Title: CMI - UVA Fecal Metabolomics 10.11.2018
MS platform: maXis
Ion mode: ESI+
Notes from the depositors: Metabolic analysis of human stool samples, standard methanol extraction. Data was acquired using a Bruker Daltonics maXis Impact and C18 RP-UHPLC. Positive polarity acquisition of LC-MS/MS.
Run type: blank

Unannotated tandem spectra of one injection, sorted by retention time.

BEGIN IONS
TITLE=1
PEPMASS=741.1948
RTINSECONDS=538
99.076 21
108.084 29
117.090 45
147.069 29
149.044 76
167.055 37
225.041 46
239.094 59
250.965 21
266.999 26
268.976 21
281.052 50
285.013 28
299.063 100
300.063 35
301.070 21
324.987 23
326.965 21
344.975 24
355.072 36
359.027 43
415.038 36
416.037 26
429.082 46
430.093 26
431.091 27
503.114 24
504.111 41
END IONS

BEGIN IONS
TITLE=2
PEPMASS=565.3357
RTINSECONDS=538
81.030 5
93.069 8
123.115 5
127.091 5
139.037 6
163.152 5
181.082 6
189.159 6
194.089 5
214.092 4
218.985 5
227.136 5
238.116 4
243.125 4
245.199 4
282.283 29
283.287 5
291.790 5
299.298 9
301.868 4
309.323 8
309.975 5
310.312 32
327.338 9
460.307 6
490.419 5
519.335 5
565.336 100
END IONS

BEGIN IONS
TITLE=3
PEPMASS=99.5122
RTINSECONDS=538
79.000 29
83.048 5
88.005 81
89.003 22
92.947 5
97.010 100
98.007 16
END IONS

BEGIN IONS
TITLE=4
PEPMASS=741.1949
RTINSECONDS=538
108.085 14
117.090 11
147.066 35
148.066 13
149.045 32
167.057 51
207.034 10
225.045 42
239.093 43
267.000 14
281.049 30
282.053 14
283.037 12
285.010 12
299.063 100
300.062 58
326.966 30
342.019 13
345.992 10
355.071 29
356.070 11
359.030 62
360.030 16
415.036 27
416.033 16
429.093 38
430.091 13
503.103 21
END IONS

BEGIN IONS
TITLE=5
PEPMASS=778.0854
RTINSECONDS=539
167.054 10
207.034 14
220.966 6
223.060 11
225.043 17
225.929 6
236.959 9
243.940 5
248.988 6
249.988 5
266.993 10
281.054 12
283.027 7
285.009 10
297.931 15
299.058 16
301.065 7
304.017 6
355.058 7
359.040 10
371.103 12
372.091 8
388.004 7
409.952 7
429.092 13
561.971 14
693.995 100
736.040 11
END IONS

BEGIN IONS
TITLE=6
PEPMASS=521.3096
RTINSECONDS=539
93.070 7
95.084 7
121.012 6
149.039 6
184.067 7
190.905 15
195.098 6
207.032 6
221.113 7
225.038 6
225.059 7
231.076 6
235.126 6
249.107 7
298.373 7
299.054 12
300.058 12
320.102 7
325.179 6
328.963 6
357.817 7
361.117 6
363.136 6
417.034 6
424.812 11
459.272 6
477.400 6
521.310 100
END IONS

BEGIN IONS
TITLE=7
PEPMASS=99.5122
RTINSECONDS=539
76.935 9
78.999 18
83.092 8
88.004 100
89.002 14
91.015 10
96.009 11
97.008 100
98.007 35
END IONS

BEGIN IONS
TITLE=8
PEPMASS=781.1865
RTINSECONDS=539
91.057 7
149.044 7
167.053 9
223.934 7
225.044 10
225.936 9
233.981 7
234.964 8
241.947 9
243.939 8
244.926 10
265.021 8
266.999 7
283.035 7
285.016 8
297.929 7
299.072 11
359.025 8
371.098 9
372.103 10
373.103 11
447.123 7
561.974 11
693.992 100
694.995 18
695.989 9
736.036 10
781.187 91
END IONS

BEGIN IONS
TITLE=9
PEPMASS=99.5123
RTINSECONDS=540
78.999 12
80.973 5
88.004 47
89.002 24
93.004 6
96.009 5
97.009 100
98.008 18
END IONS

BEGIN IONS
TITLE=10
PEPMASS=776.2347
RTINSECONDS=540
165.943 10
167.056 9
207.031 10
221.079 10
223.065 42
224.067 20
225.046 26
225.931 12
227.028 11
243.943 20
266.999 18
281.051 12
285.011 10
297.080 19
299.064 31
301.058 11
315.937 9
355.073 56
357.067 15
359.033 10
371.099 84
372.097 32
445.118 17
449.946 9
693.908 10
693.989 100
694.993 18
736.036 12
END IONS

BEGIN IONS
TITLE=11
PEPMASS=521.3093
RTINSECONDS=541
94.024 7
125.054 7
140.046 8
149.042 7
151.993 8
168.176 8
171.096 6
172.036 7
179.990 7
188.909 6
214.082 6
215.050 7
221.092 7
225.051 10
257.248 7
271.158 7
283.852 6
289.168 8
299.061 12
300.051 7
326.963 6
333.232 6
354.842 6
357.192 6
364.177 6
429.132 6
476.412 6
521.309 100
END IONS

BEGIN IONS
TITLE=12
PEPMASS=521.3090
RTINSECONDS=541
80.948 6
105.034 6
115.075 12
139.115 8
147.069 6
162.007 8
166.839 7
170.997 8
208.898 7
214.888 12
224.066 6
226.045 7
233.037 6
241.101 6
299.060 25
301.047 11
302.062 6
302.834 9
326.961 6
348.955 6
384.749 6
418.026 7
463.269 6
475.296 7
476.397 10
519.306 9
519.562 8
521.310 100
END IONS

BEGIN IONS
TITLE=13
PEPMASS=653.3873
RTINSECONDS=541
97.066 7
118.088 6
123.034 7
133.086 5
182.872 5
184.005 5
203.103 7
209.098 5
234.091 7
281.099 5
287.145 5
304.913 6
305.178 5
336.907 9
337.104 68
338.104 27
339.105 7
341.137 5
403.205 7
409.217 7
433.276 8
440.959 7
478.999 5
481.017 9
483.183 7
599.528 6
615.595 5
653.388 100
END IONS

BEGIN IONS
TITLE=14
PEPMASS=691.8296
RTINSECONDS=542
87.043 68
99.081 80
101.100 33
108.084 99
115.075 32
117.090 100
118.097 25
133.087 27
137.106 86
157.125 33
159.138 26
166.129 28
175.134 34
190.902 22
206.138 27
215.142 25
224.170 27
254.187 18
291.213 32
309.287 19
329.193 18
387.227 19
389.253 20
390.263 18
506.360 19
563.381 29
621.438 20
688.566 19
END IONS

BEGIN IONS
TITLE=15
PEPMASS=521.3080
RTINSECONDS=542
95.087 8
108.059 7
109.063 8
111.077 5
123.083 6
127.031 5
127.076 6
139.073 5
154.000 7
183.067 7
188.907 5
191.907 5
199.028 5
210.142 7
223.065 7
225.043 17
258.105 5
283.029 5
301.051 8
350.985 8
370.792 7
374.951 7
377.389 6
384.956 5
475.297 5
494.305 5
519.457 8
521.310 100
END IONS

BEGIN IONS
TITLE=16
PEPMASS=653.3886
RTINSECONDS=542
95.045 6
107.085 6
109.078 9
126.970 6
139.075 7
163.151 7
184.890 10
189.160 8
191.879 10
194.984 7
195.097 9
215.053 5
233.003 9
306.920 10
314.848 6
337.102 48
338.102 12
339.099 7
349.830 6
365.975 6
385.682 7
406.208 7
450.291 6
469.019 6
607.398 10
650.692 10
651.562 6
653.386 100
END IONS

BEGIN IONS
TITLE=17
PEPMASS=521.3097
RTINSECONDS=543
91.056 7
111.001 8
125.057 6
140.043 13
142.054 4
149.025 6
155.035 6
159.880 6
190.896 5
207.031 8
210.079 7
215.874 4
225.041 15
225.111 6
226.037 4
253.100 9
255.053 6
276.853 10
281.062 8
299.053 6
312.947 6
355.038 4
402.256 6
417.035 5
421.237 4
475.312 6
518.969 5
521.310 100
END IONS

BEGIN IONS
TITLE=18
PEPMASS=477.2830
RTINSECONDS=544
76.978 6
97.064 7
99.041 8
109.104 9
113.018 7
123.039 6
137.132 6
156.035 5
160.971 8
181.087 8
217.875 10
230.893 7
234.025 9
235.830 9
253.044 7
282.278 11
295.163 9
299.312 7
307.108 8
316.147 5
341.146 6
362.968 7
391.181 8
419.258 7
434.748 7
474.350 7
475.388 7
477.286 100
END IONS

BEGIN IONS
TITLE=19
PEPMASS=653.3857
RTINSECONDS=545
105.067 6
117.958 7
123.040 7
137.054 6
145.054 10
146.912 6
209.114 13
238.122 7
252.141 6
262.092 7
265.167 8
267.124 7
281.053 7
286.813 6
310.052 6
315.141 6
326.829 6
334.738 6
337.023 7
337.108 40
338.106 15
379.210 5
403.361 9
579.306 5
607.568 7
633.437 8
651.030 8
653.388 100
END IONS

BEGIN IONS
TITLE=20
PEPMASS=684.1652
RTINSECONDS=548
80.948 8
87.045 18
88.047 8
99.079 20
108.086 81
115.073 21
117.091 100
137.107 18
147.047 9
155.065 9
158.127 8
159.136 15
175.131 53
195.153 8
207.087 8
214.033 9
215.026 8
233.174 36
273.795 8
279.133 9
331.920 8
365.145 8
368.273 9
541.427 8
591.989 8
597.937 15
664.602 10
666.628 13
END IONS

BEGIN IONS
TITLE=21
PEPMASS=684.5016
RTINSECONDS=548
80.065 9
87.046 16
91.974 7
97.065 8
99.080 12
101.094 11
103.106 6
108.085 50
115.076 20
117.091 100
118.101 13
137.106 30
157.122 19
175.134 35
176.137 20
187.110 8
191.128 7
195.148 10
204.151 6
205.155 7
233.173 20
327.089 8
337.112 8
338.103 9
367.275 9
384.783 6
597.957 12
664.612 10
END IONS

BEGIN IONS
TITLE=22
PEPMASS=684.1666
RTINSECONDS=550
79.062 9
99.081 33
108.086 29
115.075 9
117.092 100
119.087 7
137.110 12
146.115 5
157.121 13
164.109 6
166.130 4
173.122 7
175.134 19
181.083 6
193.081 5
218.012 5
233.179 13
239.095 5
245.940 4
255.116 5
306.276 5
324.284 5
337.109 9
397.297 4
483.348 5
597.948 17
664.629 17
665.633 5
END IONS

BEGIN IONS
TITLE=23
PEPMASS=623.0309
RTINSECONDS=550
125.992 21
133.097 16
186.964 20
210.920 63
221.934 21
225.930 28
227.927 28
228.909 35
229.922 35
243.942 38
245.936 65
246.929 27
247.930 50
252.932 29
267.940 26
289.943 18
291.937 26
327.955 23
331.956 55
393.968 37
411.987 28
413.981 32
475.990 29
477.986 26
540.006 39
541.003 26
558.024 19
623.030 100
END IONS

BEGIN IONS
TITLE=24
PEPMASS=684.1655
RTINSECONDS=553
87.042 22
97.064 9
99.080 25
101.096 14
108.087 66
115.077 25
117.092 100
118.094 22
133.087 9
135.104 7
137.107 33
155.108 5
157.123 25
159.139 4
175.134 90
190.899 5
195.154 6
233.176 18
234.172 4
245.229 5
280.269 6
291.218 6
483.328 5
597.932 5
663.460 10
664.629 23
665.621 5
682.635 6
END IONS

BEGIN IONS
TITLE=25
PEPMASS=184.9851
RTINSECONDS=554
92.947 10
98.961 8
100.957 14
114.955 23
115.961 18
116.952 8
116.970 21
117.980 100
118.964 7
119.977 9
126.966 18
127.074 8
127.112 27
127.976 11
132.968 22
133.973 9
134.980 5
141.002 9
143.081 20
145.023 10
145.955 8
161.972 40
163.967 27
169.044 7
179.981 9
181.976 11
END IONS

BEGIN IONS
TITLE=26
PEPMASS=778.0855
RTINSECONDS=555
117.092 4
225.931 6
429.953 5
561.982 5
693.992 100
694.993 16
736.040 30
737.042 8
END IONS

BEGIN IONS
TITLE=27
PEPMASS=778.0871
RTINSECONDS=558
99.082 4
117.090 9
149.955 5
155.982 8
175.985 7
188.062 5
210.925 7
223.055 5
239.243 4
243.941 7
244.923 8
254.971 5
265.272 4
295.161 5
317.935 12
449.962 9
520.495 4
521.957 7
541.967 7
693.988 100
694.984 13
695.989 4
736.038 29
778.078 5
END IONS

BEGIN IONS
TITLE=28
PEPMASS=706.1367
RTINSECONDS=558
97.066 9
113.126 10
117.095 12
155.081 18
159.140 14
163.952 10
174.089 12
175.133 35
178.904 10
198.119 13
233.177 23
247.830 15
255.131 9
267.177 14
355.253 9
365.139 16
366.140 11
380.238 10
389.250 20
425.324 9
447.966 10
471.241 11
484.976 9
512.715 9
579.984 27
622.014 10
679.445 10
706.147 100
END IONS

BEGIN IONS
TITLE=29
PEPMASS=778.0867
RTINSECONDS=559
133.165 4
162.964 5
163.972 4
175.990 4
208.921 6
225.933 17
226.910 6
227.928 4
237.946 5
243.945 10
246.922 10
297.928 4
318.930 4
347.986 6
429.959 5
521.956 4
561.985 4
693.991 100
694.993 13
736.050 19
END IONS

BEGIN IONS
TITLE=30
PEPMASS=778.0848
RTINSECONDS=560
137.097 5
225.931 7
241.945 6
429.935 4
693.993 100
694.989 12
736.043 23
737.057 4
END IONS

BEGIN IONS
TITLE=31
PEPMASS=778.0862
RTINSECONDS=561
111.976 6
147.996 5
153.983 6
154.998 10
162.962 10
167.939 6
180.973 6
190.907 6
212.911 6
224.915 8
225.932 11
226.915 19
228.909 10
233.976 8
241.960 6
243.940 24
246.924 8
327.988 6
355.954 6
419.978 5
429.750 5
438.292 5
450.956 6
457.307 5
693.987 100
695.003 16
736.052 16
738.042 6
END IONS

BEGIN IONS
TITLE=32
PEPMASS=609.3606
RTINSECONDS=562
75.045 3
103.049 3
113.993 4
121.102 3
149.132 4
155.035 5
169.033 3
183.068 3
199.058 4
209.084 3
214.132 3
216.143 3
217.189 3
223.090 4
239.997 3
329.167 4
354.181 3
375.726 4
391.222 3
399.017 3
445.065 3
468.964 3
485.900 3
497.229 3
574.570 5
606.417 3
607.463 4
609.357 100
END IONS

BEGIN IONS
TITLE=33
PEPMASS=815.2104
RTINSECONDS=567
91.056 12
147.064 13
149.044 42
167.056 17
207.033 16
221.087 19
222.083 20
225.039 16
239.095 42
240.097 13
241.088 9
270.978 13
281.054 16
285.010 20
299.064 73
300.063 17
301.056 8
344.974 9
355.072 100
356.072 26
357.067 15
359.018 9
360.022 12
400.983 10
429.091 20
729.977 9
764.183 13
772.020 11
END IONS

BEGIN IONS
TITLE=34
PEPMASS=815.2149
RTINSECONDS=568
147.064 6
149.045 13
167.058 18
191.073 5
221.081 12
225.044 13
226.040 6
239.096 43
240.093 14
250.968 5
267.001 9
281.051 13
282.056 5
283.044 6
285.011 25
299.063 57
300.057 6
344.980 8
355.070 100
356.072 39
357.067 7
359.028 12
360.023 7
373.076 6
415.042 14
429.085 11
431.088 5
503.104 5
END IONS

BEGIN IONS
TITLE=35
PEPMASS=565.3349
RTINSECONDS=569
111.040 4
117.067 3
124.088 4
137.060 4
153.055 4
160.998 4
169.089 4
170.058 4
171.101 4
187.006 6
197.225 4
203.914 4
206.050 3
207.118 4
209.074 3
231.048 4
246.077 5
260.088 4
282.277 21
310.321 14
321.831 3
350.910 4
435.032 5
511.470 4
519.284 4
525.403 3
532.411 4
565.336 100
END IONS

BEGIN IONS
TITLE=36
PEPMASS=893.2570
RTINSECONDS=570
147.063 20
167.057 18
168.053 21
207.037 27
221.082 17
225.044 39
226.046 20
239.089 14
265.019 25
266.997 54
281.047 14
283.033 46
284.715 22
285.009 58
299.061 100
300.058 19
303.017 33
326.965 29
328.970 18
355.068 73
356.072 43
357.066 33
359.033 40
371.098 87
372.099 28
429.079 27
430.096 22
489.059 16
END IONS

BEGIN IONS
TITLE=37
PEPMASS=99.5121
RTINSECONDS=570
79.000 34
88.004 53
89.002 15
97.009 100
97.953 5
98.009 33
END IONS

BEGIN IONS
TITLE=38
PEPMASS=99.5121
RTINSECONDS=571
78.999 5
79.991 7
88.005 60
89.003 8
92.949 7
96.009 8
97.009 100
98.006 8
END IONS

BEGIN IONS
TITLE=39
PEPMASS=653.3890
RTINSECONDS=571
121.066 5
127.073 3
128.061 3
139.148 4
151.094 3
161.026 3
183.032 3
207.105 3
212.981 3
221.995 4
227.028 3
227.127 4
228.091 3
234.184 3
250.178 3
253.105 3
257.909 3
266.143 3
271.125 3
284.020 3
337.105 42
338.109 9
459.253 3
508.439 3
530.742 3
634.637 3
651.481 3
653.385 100
END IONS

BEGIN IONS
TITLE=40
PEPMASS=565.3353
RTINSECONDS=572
85.101 3
123.044 3
128.142 2
165.016 2
188.007 3
197.934 2
214.082 4
216.065 2
227.095 3
241.914 3
254.285 2
268.955 2
280.266 4
282.278 18
287.084 3
299.307 7
302.306 3
309.272 3
309.297 4
309.340 6
310.311 29
327.338 2
359.149 2
493.260 3
519.327 3
533.671 3
563.294 3
565.336 100
END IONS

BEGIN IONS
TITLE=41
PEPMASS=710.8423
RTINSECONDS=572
81.031 40
99.081 31
101.096 33
108.085 27
113.061 17
115.078 27
117.092 100
118.097 21
123.038 15
137.106 31
176.136 23
186.127 15
196.138 16
201.165 17
213.043 16
215.010 18
215.143 38
233.178 40
273.187 26
291.210 25
311.144 25
331.212 25
365.130 20
366.136 18
447.294 26
448.285 19
471.296 15
621.421 24
END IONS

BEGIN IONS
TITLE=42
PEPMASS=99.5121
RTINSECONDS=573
78.998 12
81.034 10
83.996 10
87.926 7
88.006 42
88.999 5
97.009 100
98.006 16
END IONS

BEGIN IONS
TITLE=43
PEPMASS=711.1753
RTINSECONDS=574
81.032 34
87.046 27
99.079 56
101.096 23
108.084 77
115.075 70
117.089 100
166.128 54
175.134 30
186.124 30
190.902 15
204.161 16
215.148 23
224.174 18
233.176 26
244.168 19
291.214 23
365.139 26
387.242 17
389.258 21
425.315 15
445.282 16
447.294 17
505.343 26
507.339 16
563.381 29
621.426 21
679.461 18
END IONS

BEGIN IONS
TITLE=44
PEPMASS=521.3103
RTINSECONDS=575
77.010 5
115.962 5
123.080 5
138.011 4
148.066 4
149.045 7
151.111 4
175.985 5
182.825 4
183.061 6
192.992 4
199.054 4
207.027 4
216.873 4
223.068 13
225.043 21
255.126 4
265.024 5
281.052 16
283.029 6
299.059 20
300.054 9
301.057 14
344.985 7
415.049 5
416.037 5
417.040 4
521.311 100
END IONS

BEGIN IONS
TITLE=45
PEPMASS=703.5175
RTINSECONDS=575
79.065 13
81.067 12
87.044 32
99.083 28
108.085 56
115.075 30
116.086 11
117.091 100
151.112 9
159.135 15
166.131 11
175.132 29
190.903 12
191.135 9
195.148 16
204.156 9
225.050 9
226.070 9
229.171 9
233.178 32
365.142 15
367.271 11
467.809 9
539.302 11
579.982 27
622.025 10
664.068 14
682.949 10
END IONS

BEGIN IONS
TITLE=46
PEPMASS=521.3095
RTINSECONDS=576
101.062 4
115.963 6
131.069 4
149.047 7
170.063 9
172.018 4
190.900 4
190.997 6
205.018 6
208.040 4
218.872 5
223.067 12
224.072 5
225.045 16
226.042 6
227.026 6
231.072 4
240.844 5
248.995 5
253.108 4
259.142 4
281.051 8
298.353 4
299.060 13
300.063 8
301.065 4
519.298 4
521.311 100
END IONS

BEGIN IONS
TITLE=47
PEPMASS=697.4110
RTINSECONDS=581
87.044 11
123.080 5
123.121 6
134.107 5
146.103 6
155.031 5
170.055 7
171.994 6
179.104 5
192.897 6
199.054 5
200.993 5
210.128 5
223.097 5
243.084 6
249.002 5
251.146 5
270.799 7
271.113 8
327.138 5
337.118 7
346.723 6
455.370 6
464.220 5
567.150 7
651.412 8
694.619 5
697.415 100
END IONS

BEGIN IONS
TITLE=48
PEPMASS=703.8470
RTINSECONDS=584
75.047 8
82.072 8
87.042 10
95.045 8
99.080 34
101.060 12
108.087 40
115.073 41
117.090 100
127.977 8
137.101 20
158.129 11
166.129 13
175.131 30
176.137 8
218.124 8
219.134 7
224.173 8
233.174 12
273.211 9
283.034 8
365.124 9
483.357 8
579.977 8
622.027 9
641.524 8
671.453 7
701.668 9
END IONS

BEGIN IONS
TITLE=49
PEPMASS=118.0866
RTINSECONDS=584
75.944 10
76.933 43
77.936 9
94.946 10
99.930 13
118.085 100
END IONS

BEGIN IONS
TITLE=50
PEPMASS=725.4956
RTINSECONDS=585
98.066 11
99.080 24
101.093 14
115.074 21
117.091 31
123.115 11
157.099 15
159.145 10
175.073 9
175.132 14
176.116 10
193.016 14
208.031 14
231.175 13
233.171 10
297.178 13
366.146 12
371.085 11
383.140 10
384.117 12
390.932 9
495.268 14
570.887 10
607.378 17
622.413 11
663.449 10
679.460 20
725.491 100
END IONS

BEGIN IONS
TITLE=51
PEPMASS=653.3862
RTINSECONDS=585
93.068 2
95.086 4
111.078 4
137.010 3
138.069 2
140.982 2
155.034 3
167.075 3
189.002 2
195.088 2
214.072 2
225.073 2
237.190 3
323.148 4
337.107 27
338.071 2
338.110 3
339.100 2
359.169 2
365.138 3
453.199 3
508.867 3
541.264 3
591.880 2
606.582 3
607.375 3
651.307 2
653.388 100
END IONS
